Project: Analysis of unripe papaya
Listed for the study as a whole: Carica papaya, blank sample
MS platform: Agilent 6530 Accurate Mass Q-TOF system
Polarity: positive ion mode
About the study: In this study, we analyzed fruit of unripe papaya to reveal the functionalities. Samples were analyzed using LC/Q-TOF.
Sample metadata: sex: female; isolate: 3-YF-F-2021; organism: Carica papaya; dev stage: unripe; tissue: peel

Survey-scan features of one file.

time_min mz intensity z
17.22 812.140 1.2e3 1
17.22 779.200 2.8e3 -
17.22 847.112 1.7e3 -
17.22 795.171 1.5e3 -
17.26 238.177 1.7e3 -
17.26 137.963 1.4e3 -
17.27 182.980 1.4e3 -
17.28 175.976 2.1e3 -
17.29 371.213 1.7e3 -
17.30 111.984 1.4e3 -
17.32 124.963 1.2e3 -
17.33 247.180 1.4e3 -
17.37 151.043 1.2e3 -
17.39 99.926 1.4e3 -
17.41 258.206 2.4e3 -
17.41 255.184 1.5e3 -
17.42 182.981 1.7e3 -
17.44 246.682 2.0e3 -
17.44 88.932 1.5e3 -
17.46 318.095 1.3e3 -
17.46 310.189 1.2e3 -
17.47 77.502 1.5e3 -
17.49 131.929 1.2e3 -
17.52 182.978 1.4e3 -
17.52 150.046 1.8e3 -
17.54 246.681 2.2e3 -
17.54 140.953 2.9e3 -
17.55 109.944 1.4e3 -
17.56 157.965 1.5e3 -
17.56 124.962 1.2e3 -
17.57 59.050 1.3e3 -
17.58 181.049 2.0e3 -
17.59 279.172 1.4e3 -
17.61 309.692 1.4e3 -
17.61 294.188 2.4e3 -
17.65 741.221 1.5e3 -
17.65 493.361 1.7e3 -
17.67 244.183 1.2e3 -
17.67 131.929 1.3e3 -
17.68 267.183 3.1e3 2
